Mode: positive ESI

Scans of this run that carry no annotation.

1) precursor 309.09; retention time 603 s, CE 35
LARGE [25-100%] | 162.01 163.04 179.07 180.08 234.07
SMALL [0-25%] | 116.01 117.11 144.09 145.07 233.11 244.99 246.15 273.11 281.06 291.06 292.14

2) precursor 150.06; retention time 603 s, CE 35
LARGE [25-100%] | 104.09 133.08
SMALL [0-25%] | 102.16

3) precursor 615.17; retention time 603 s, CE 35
LARGE [25-100%] | 308.13 448.27 449.26
SMALL [0-25%] | 179.15 223.34 235.04 246.12 258.05 309.32 333.77 337.29 353.37 397.30 398.51 399.48 404.88 415.28 423.30 450.27 452.41 461.06 489.50 492.12 503.43 548.06 596.72 597.42

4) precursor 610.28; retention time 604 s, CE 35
LARGE [25-100%] | 397.24 398.22 448.20
SMALL [0-25%] | 174.16 192.13 195.13 196.23 224.19 236.25 237.24 336.21 348.18 365.23 366.25 367.57 368.18 369.26 380.34 404.22 413.32 434.10 436.13 437.18 449.25 577.26 578.31 591.21 592.22

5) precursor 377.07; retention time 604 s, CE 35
LARGE [25-100%] | 307.99 308.96
SMALL [0-25%] | 279.91

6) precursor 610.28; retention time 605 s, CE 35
LARGE [25-100%] | 397.21 448.21 449.31
SMALL [0-25%] | 174.10 192.14 195.08 196.22 224.13 236.19 242.11 336.25 337.22 348.27 354.24 365.24 366.25 368.21 369.36 380.24 398.28 404.16 413.18 434.32 436.11 437.18 560.17 577.30 578.33 591.23 592.24

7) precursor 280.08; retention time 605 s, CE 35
LARGE [25-100%] | 118.18
SMALL [0-25%] | 128.21 149.12 150.19 165.21 175.29 178.37 179.29 192.27 193.18 194.08 198.32 202.12 204.86 205.88 208.09 209.12 215.72 235.18 236.13 238.07 239.02 244.08 245.18 247.08 249.17 259.69 261.33 262.07 263.10 263.98 265.20 271.36

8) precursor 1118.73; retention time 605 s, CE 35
LARGE [25-100%] | 681.39 1079.14

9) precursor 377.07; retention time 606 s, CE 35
LARGE [25-100%] | 308.07 308.96

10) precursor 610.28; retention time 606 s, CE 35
LARGE [25-100%] | 397.23 398.26 448.21 449.22
SMALL [0-25%] | 174.13 192.14 195.11 196.16 215.23 224.14 236.17 237.22 333.22 336.30 337.27 348.34 354.26 365.23 366.24 368.16 369.34 380.24 404.24 413.35 434.23 435.50 436.21 437.27 560.29 577.31 578.32 591.22 592.20 593.29

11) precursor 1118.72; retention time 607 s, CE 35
LARGE [25-100%] | 504.38 666.12 1008.53

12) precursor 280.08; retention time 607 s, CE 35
LARGE [25-100%] | 118.13 244.08
SMALL [0-25%] | 128.12 148.94 150.00 163.37 165.18 166.23 168.17 180.15 184.22 192.26 193.05 201.17 202.02 204.90 205.92 208.07 209.04 222.19 225.10 234.17 235.25 236.09 237.28 238.00 239.05 245.10 249.04 252.19 261.44 262.13 263.31 264.33 265.08 270.74

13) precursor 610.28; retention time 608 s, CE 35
LARGE [25-100%] | 397.25 398.26 448.22 449.23
SMALL [0-25%] | 174.18 192.19 195.09 196.17 215.25 224.22 236.16 237.19 242.22 336.26 337.21 348.22 365.18 366.22 368.17 369.23 404.19 413.37 434.20 435.54 436.17 437.22 560.22 577.31 578.42 591.43 592.34 593.34

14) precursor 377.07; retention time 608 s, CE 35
LARGE [25-100%] | 307.98 309.00

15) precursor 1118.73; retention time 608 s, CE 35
LARGE [25-100%] | 789.66 1101.66

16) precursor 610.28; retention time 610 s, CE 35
LARGE [25-100%] | 397.22 398.22 448.22 449.20
SMALL [0-25%] | 174.25 192.08 195.09 196.09 224.26 236.21 237.15 334.10 336.29 337.30 348.38 353.14 354.28 365.21 366.28 368.16 369.34 380.24 404.25 413.32 434.30 436.16 437.22 560.28 577.29 578.29 591.28 592.21 593.32

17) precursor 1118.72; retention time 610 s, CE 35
LARGE [25-100%] | 517.31 908.76 1077.68

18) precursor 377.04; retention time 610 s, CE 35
LARGE [25-100%] | 307.94 308.94

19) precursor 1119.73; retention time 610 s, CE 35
LARGE [25-100%] | 1086.95

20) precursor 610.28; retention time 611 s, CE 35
LARGE [25-100%] | 397.26 398.24 448.17 449.23
SMALL [0-25%] | 174.18 192.12 195.08 196.07 215.15 224.21 236.16 237.18 242.18 336.23 348.21 349.27 354.30 365.24 366.34 368.18 369.21 404.27 413.29 414.32 434.19 436.09 437.21 560.25 577.25 578.32 591.34 592.25 593.33

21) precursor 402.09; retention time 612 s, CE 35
LARGE [25-100%] | 173.09 190.28 230.86 240.01 267.99 273.10 305.60 327.22 354.15 366.35 367.77 384.10 385.16 385.97
SMALL [0-25%] | 215.36 219.39 249.13 288.48

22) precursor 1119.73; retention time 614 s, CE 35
LARGE [25-100%] | 712.31

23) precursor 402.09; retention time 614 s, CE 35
LARGE [25-100%] | 195.20 222.23 228.35 240.39 270.45 296.00 298.45 307.43 340.67 383.64 384.32 387.17
SMALL [0-25%] | 201.98 209.98 242.21

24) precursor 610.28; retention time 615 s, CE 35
LARGE [25-100%] | 397.23 448.22 449.24
SMALL [0-25%] | 174.24 192.24 195.14 196.25 224.13 236.20 237.20 336.19 337.22 348.15 353.40 365.24 366.31 368.21 369.23 380.36 398.22 404.32 413.25 434.15 435.43 436.17 437.23 577.24 578.25 591.33 592.28 593.22

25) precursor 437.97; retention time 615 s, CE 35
LARGE [25-100%] | 393.95
SMALL [0-25%] | 331.80 347.91 420.03

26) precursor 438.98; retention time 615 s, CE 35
LARGE [25-100%] | 420.84
SMALL [0-25%] | 305.00 314.94 332.99 334.96 348.84 376.95 394.21 395.04 403.03

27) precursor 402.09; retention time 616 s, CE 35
LARGE [25-100%] | 183.16 231.34 240.30 287.11 312.13 345.28 356.29 387.16 388.28
SMALL [0-25%] | 187.89 288.00 296.01 320.18 340.08 384.27 385.35

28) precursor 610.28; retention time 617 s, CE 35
LARGE [25-100%] | 397.28 448.20
SMALL [0-25%] | 174.12 192.19 195.12 196.19 224.24 236.19 242.21 336.20 348.34 354.17 365.21 366.22 368.15 369.16 380.32 398.28 404.24 413.30 434.18 435.42 436.15 437.22 449.20 577.29 578.29 591.19 592.23

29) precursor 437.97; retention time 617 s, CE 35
LARGE [25-100%] | 394.05
SMALL [0-25%] | 347.97 420.00

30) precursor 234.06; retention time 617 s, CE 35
LARGE [25-100%] | 148.31 163.24 178.37 189.95 192.32 198.05 206.22 216.18 217.23
SMALL [0-25%] | 100.23 120.24 121.85 128.17 135.30 149.36 150.44 151.42 166.29 188.30 188.92 207.28 211.14

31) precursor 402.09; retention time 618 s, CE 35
LARGE [25-100%] | 240.07 287.34 305.64 337.89 340.05 345.16 356.12 357.82 384.30
SMALL [0-25%] | 241.07 249.13 387.13

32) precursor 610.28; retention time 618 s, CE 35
LARGE [25-100%] | 397.21 398.21 448.21 449.20
SMALL [0-25%] | 174.20 192.29 195.19 196.20 215.23 224.13 236.25 237.27 242.03 334.18 336.31 337.13 348.24 365.21 366.29 367.73 368.34 369.27 380.27 404.20 413.30 434.23 435.63 436.26 437.20 560.23 577.26 578.30 591.26 592.25

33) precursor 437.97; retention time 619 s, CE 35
LARGE [25-100%] | 393.89
SMALL [0-25%] | 347.91 418.96 420.06

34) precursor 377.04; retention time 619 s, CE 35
LARGE [25-100%] | 307.98 308.96

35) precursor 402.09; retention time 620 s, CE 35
LARGE [25-100%] | 175.10 231.09 253.24 287.79 298.15 312.30 340.00 343.08 383.27
SMALL [0-25%] | 179.30 232.29 383.98

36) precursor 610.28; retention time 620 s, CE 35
LARGE [25-100%] | 397.23 398.24 448.18 449.21
SMALL [0-25%] | 174.28 192.06 195.09 196.19 224.07 236.16 242.26 334.23 336.23 337.19 348.27 365.26 366.36 368.18 369.21 380.38 404.24 405.16 413.37 434.27 436.10 437.15 559.97 577.31 578.27 591.37 592.31

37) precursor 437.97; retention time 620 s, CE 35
LARGE [25-100%] | 393.94
SMALL [0-25%] | 419.94

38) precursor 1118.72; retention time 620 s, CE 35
LARGE [25-100%] | 613.17 1077.83
SMALL [0-25%] | 667.32 682.03

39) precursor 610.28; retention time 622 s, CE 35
LARGE [25-100%] | 397.24 398.24 448.19
SMALL [0-25%] | 174.21 192.25 195.13 196.14 224.08 236.27 336.24 348.24 365.22 366.31 368.17 369.28 380.23 404.19 413.23 434.18 436.16 437.30 449.24 560.34 577.24 578.28 591.32 592.24 593.29

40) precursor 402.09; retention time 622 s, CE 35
LARGE [25-100%] | 174.19 240.11 356.51 383.33 384.19
SMALL [0-25%] | 118.78 190.21 251.96 272.97 385.16
